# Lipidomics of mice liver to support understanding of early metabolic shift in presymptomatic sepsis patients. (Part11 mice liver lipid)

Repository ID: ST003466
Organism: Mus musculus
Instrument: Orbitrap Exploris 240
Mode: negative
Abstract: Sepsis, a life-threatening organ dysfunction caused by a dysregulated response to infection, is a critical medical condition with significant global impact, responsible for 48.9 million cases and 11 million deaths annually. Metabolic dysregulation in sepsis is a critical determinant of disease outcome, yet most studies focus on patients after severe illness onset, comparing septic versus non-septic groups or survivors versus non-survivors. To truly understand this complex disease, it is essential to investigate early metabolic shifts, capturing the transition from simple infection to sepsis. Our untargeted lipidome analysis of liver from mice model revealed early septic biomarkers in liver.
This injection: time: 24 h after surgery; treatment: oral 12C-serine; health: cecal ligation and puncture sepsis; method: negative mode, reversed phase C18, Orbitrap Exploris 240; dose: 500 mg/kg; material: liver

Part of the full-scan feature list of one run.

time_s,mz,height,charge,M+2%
58,483.312,5.8e4,-,-
58,474.262,1.6e5,-,-
58,255.822,9.3e4,-,-
58,295.043,5.3e4,-,-
59,872.246,2.6e5,-,-
59,1179.662,2.2e5,-,-
59,940.233,2.0e5,-,-
59,501.099,1.9e5,1,-
59,878.262,1.7e5,-,-
59,203.082,1.4e5,-,-
59,726.311,1.4e5,-,-
59,800.247,7.8e4,-,-
59,246.965,7.4e4,-,-
59,816.290,6.6e4,-,-
59,858.258,5.8e4,-,-
59,300.013,5.0e4,-,-
60,552.309,2.1e5,1,-
60,748.305,1.9e5,-,-
60,254.957,1.8e5,-,-
60,670.289,1.4e5,-,-
60,728.300,1.4e5,-,-
60,629.320,1.1e5,-,-
60,313.054,1.1e5,-,-
60,760.260,1.1e5,-,-
60,748.245,1.1e5,-,-
60,816.231,8.9e4,-,-
60,732.260,8.7e4,-,-
60,308.935,6.0e4,-,-
61,246.852,8.4e4,-,-
61,507.975,7.3e4,-,-
61,210.884,4.9e4,-,-
62,786.276,2.8e5,-,-
62,252.997,2.4e5,-,-
62,790.209,1.8e5,-,-
62,306.937,1.7e5,-,-
62,622.246,1.7e5,-,-
62,660.254,1.6e5,-,-
62,784.194,1.4e5,-,-
62,724.306,1.3e5,-,-
62,848.245,1.3e5,-,-
62,295.228,1.1e5,-,-
62,257.955,1.1e5,-,-
62,274.960,1.1e5,-,-
62,229.874,9.7e4,-,-
62,502.137,9.7e4,-,-
62,672.291,9.6e4,-,-
62,690.229,8.8e4,-,-
62,293.212,8.8e4,-,-
62,638.260,8.7e4,-,-
62,582.237,7.6e4,-,-
62,248.960,6.6e4,-,-
62,260.932,5.5e4,-,-
62,225.002,5.3e4,-,-
62,348.984,5.1e4,-,-
62,284.950,5.1e4,-,-
62,578.302,1.8e5,-,-
62,528.309,1.6e5,-,-
62,640.292,1.6e5,-,-
62,512.167,8.1e4,-,-
62,460.104,5.4e4,-,-
62,261.892,5.0e4,-,-
63,212.946,8.8e4,-,-
63,222.985,8.3e4,-,-
63,258.952,8.1e4,-,-
64,521.991,2.7e5,1,45
64,892.232,2.5e5,1,-
64,1043.610,2.4e5,1,-
64,678.312,1.9e5,-,-
64,1213.620,1.9e5,-,-
64,710.260,1.9e5,-,-
64,1107.664,1.9e5,-,-
64,201.071,1.6e5,-,-
64,700.244,1.3e5,-,-
64,778.247,1.2e5,-,-
64,752.247,1.1e5,-,-
64,716.278,9.4e4,-,-
64,836.215,7.7e4,-,-
64,239.903,7.6e4,-,-
64,318.023,6.0e4,-,-
64,227.496,5.6e4,-,-
64,258.960,5.2e4,-,-
64,648.292,2.5e5,1,-
64,830.262,2.2e5,1,-
64,680.300,2.0e5,-,-
64,581.320,2.0e5,-,-
64,517.967,2.0e5,-,-
64,231.932,1.7e5,-,-
64,1151.651,1.7e5,-,-
64,622.288,1.5e5,-,-
64,203.074,1.5e5,-,-
64,810.259,1.5e5,-,-
64,712.262,1.3e5,1,-
64,507.939,1.2e5,-,-
64,748.287,1.1e5,-,-
64,768.229,1.1e5,-,-
64,1087.597,8.7e4,-,-
64,954.203,8.5e4,-,-
64,588.252,7.9e4,-,-
64,467.189,7.5e4,-,-
64,624.287,6.6e4,-,-
